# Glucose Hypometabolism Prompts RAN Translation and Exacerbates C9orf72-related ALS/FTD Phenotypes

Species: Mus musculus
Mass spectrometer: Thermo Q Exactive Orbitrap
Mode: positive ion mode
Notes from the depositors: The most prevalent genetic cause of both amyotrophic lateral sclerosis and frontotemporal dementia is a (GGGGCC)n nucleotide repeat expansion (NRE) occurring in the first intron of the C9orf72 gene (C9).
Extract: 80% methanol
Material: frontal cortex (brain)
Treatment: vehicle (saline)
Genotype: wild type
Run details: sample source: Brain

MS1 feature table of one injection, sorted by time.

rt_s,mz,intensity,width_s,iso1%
138,146.117,1.2e5,11,-
138,210.148,7.7e4,20,-
138,206.138,6.9e4,12,-
138,183.101,4.6e4,22,-
138,220.132,3.9e4,28,-
138,249.085,3.6e4,8,-
138,127.050,3.2e4,178,-
138,161.117,2.4e4,174,-
139,181.169,1.9e5,15,-
139,209.138,1.9e5,9,-
139,172.133,1.2e5,46,-
139,180.101,1.2e5,28,-
139,168.138,8.3e4,27,-
139,208.132,7.0e4,28,-
139,254.159,6.7e4,12,-
139,190.122,6.6e4,16,-
139,246.152,4.7e4,11,-
139,238.179,4.5e4,25,-
139,166.143,4.1e4,13,-
139,192.101,3.5e4,21,-
139,204.101,2.8e4,21,-
139,115.123,2.4e4,164,-
140,226.164,1.7e5,9,-
140,180.138,1.6e5,19,-
140,149.117,1.6e5,16,-
140,268.174,1.1e5,11,-
140,196.117,4.1e4,9,-
140,258.278,3.9e4,21,-
140,224.148,3.5e4,11,-
140,212.127,3.2e4,32,-
140,207.148,3.2e4,19,-
140,222.112,2.2e4,13,-
140,162.127,2.1e4,8,-
142,166.122,2.1e5,21,12
142,117.091,1.9e5,20,-
142,158.117,1.3e5,56,-
142,195.185,1.0e5,19,-
142,196.132,7.3e4,25,-
142,164.073,6.9e4,8,-
142,194.084,6.4e4,12,-
142,167.117,6.0e4,32,-
142,371.226,5.4e4,8,-
142,170.153,5.1e4,25,-
142,236.127,3.6e4,21,-
142,201.138,3.3e4,25,-
142,239.211,3.2e4,26,-
142,283.150,3.0e4,9,-
142,217.153,2.7e4,24,-
142,154.068,2.2e4,5,-
143,223.153,1.1e5,15,-
143,176.106,8.2e4,13,-
143,192.137,5.2e4,31,-
143,200.127,3.7e4,48,-
143,218.117,3.3e4,16,-
143,148.111,3.2e4,12,-
143,308.220,3.0e4,13,-
144,182.153,2.3e5,15,12
144,298.215,1.6e5,30,23
144,187.122,1.2e5,19,-
144,182.138,6.6e4,9,-
144,225.195,6.0e4,39,-
144,203.138,4.3e4,12,-
144,558.346,3.2e4,9,-
144,200.106,2.7e4,9,-
144,190.098,2.7e4,39,-
144,239.174,2.6e4,32,-
144,242.210,2.5e4,15,-
144,134.096,2.5e4,16,-
146,284.206,2.9e5,11,12
146,289.161,1.9e5,12,-
146,327.200,1.5e5,11,-
146,135.101,1.3e5,12,-
146,154.122,1.2e5,26,-
146,167.154,7.6e4,19,-
146,153.102,7.2e4,28,-
146,178.122,6.5e4,23,-
146,232.190,3.9e4,32,-
146,219.112,3.8e4,13,-
146,506.315,3.4e4,8,-
146,388.233,2.9e4,7,-
146,202.216,2.7e4,12,-
146,117.065,2.6e4,169,-
146,188.164,2.5e4,27,-
147,212.019,4.5e4,11,-
147,462.289,3.9e4,13,-
147,144.080,3.0e4,13,-
147,186.091,2.9e4,15,-
147,209.128,2.6e4,38,-
149,187.143,3.7e4,20,-
149,514.320,3.7e4,15,-
149,180.080,3.2e4,9,-
149,148.075,2.9e4,12,-
149,321.146,2.4e4,7,-
149,113.107,2.3e4,158,-
150,305.156,8.7e4,9,-
150,182.117,8.2e4,30,-
150,326.196,7.4e4,8,-
150,173.107,6.0e4,17,-
150,470.294,4.6e4,11,-
150,370.257,3.0e4,12,-
150,344.207,2.8e4,8,-
150,233.128,2.3e4,22,-
150,175.086,2.2e4,32,-
150,262.236,2.2e4,16,-
150,199.107,2.2e4,156,-
150,191.117,2.1e4,22,-
151,162.091,1.1e5,11,-
151,179.127,7.3e4,11,-
151,211.180,6.6e4,20,-
151,209.200,4.5e4,20,-
151,196.154,3.6e4,20,-
151,125.096,2.4e4,18,-
153,152.106,2.6e5,23,11
153,139.122,1.3e5,23,-
153,143.106,7.2e4,12,-
153,200.236,6.5e4,20,-
153,188.106,6.1e4,28,-
153,196.096,5.1e4,12,-
153,211.143,4.9e4,42,-
153,174.091,4.4e4,23,-
153,418.263,4.2e4,12,-
153,210.112,2.6e4,36,-
153,153.076,2.6e4,161,-
154,198.148,8.4e4,33,-
154,320.293,7.4e4,35,-
154,426.268,6.1e4,11,-
154,246.242,5.5e4,18,-
154,307.281,3.4e4,31,-
154,199.143,3.2e4,42,-
154,190.143,2.6e4,19,-
154,298.146,2.4e4,9,-
155,261.130,2.8e5,9,11
155,186.112,1.0e5,16,-
155,225.109,9.3e4,9,-
155,184.133,8.5e4,36,-
155,153.138,7.9e4,24,-
155,272.130,4.6e4,11,-
155,300.182,4.1e4,9,-
155,282.170,3.7e4,7,-
155,294.205,3.0e4,39,-
155,277.103,2.9e4,5,-
155,189.101,2.8e4,36,-
155,130.065,2.2e4,12,-
155,163.124,2.2e4,22,-
155,217.133,2.1e4,19,-
157,167.106,7.6e4,11,-
157,185.117,6.1e4,9,-
157,238.164,5.8e4,12,-
157,344.253,3.4e4,13,-
157,220.153,3.3e4,11,-
157,179.117,3.2e4,38,-
157,280.189,2.5e4,15,-
157,536.268,2.2e4,5,-
158,164.106,8.6e4,20,-
158,86.023,3.3e4,82,-
159,195.112,3.9e4,20,-
159,374.237,3.8e4,9,-
159,234.205,3.3e4,13,-
161,100.075,3.2e5,23,6
161,331.203,1.2e5,12,15
161,219.083,8.9e4,8,-
161,157.083,6.1e4,8,-
161,382.242,4.1e4,12,-
161,456.278,2.6e4,8,-
162,306.278,1.4e5,28,-
162,156.101,1.0e5,34,-
162,216.159,5.9e4,23,-
162,272.221,5.7e4,27,-
162,106.065,3.6e4,19,-
163,227.174,1.2e5,15,-
163,133.085,1.0e5,9,-
163,126.091,8.6e4,36,-
163,177.112,7.8e4,8,-
163,253.174,7.6e4,7,-
163,123.091,6.9e4,23,-
163,137.107,6.7e4,28,-
163,233.078,6.6e4,8,-
163,256.155,5.6e4,8,-
163,203.108,3.1e4,5,-
163,160.096,2.4e4,48,-
163,412.252,2.4e4,8,-
165,218.211,2.2e5,16,12
165,166.086,9.8e4,38,-
165,186.148,7.0e4,47,-
165,150.091,4.6e4,43,-
165,204.105,3.5e4,11,-
165,492.242,2.9e4,9,-
165,145.076,2.7e4,7,-
165,177.102,2.4e4,28,-
165,322.184,2.3e4,8,-
165,294.153,2.2e4,5,-
166,182.190,2.9e4,17,-
166,248.236,2.8e4,22,-
167,183.112,1.6e5,11,-
167,178.089,1.2e5,8,-
167,266.174,9.0e4,17,-
167,109.076,3.4e4,150,-
167,221.110,2.2e4,17,-
169,128.107,1.8e5,30,-
169,130.122,1.3e5,11,-
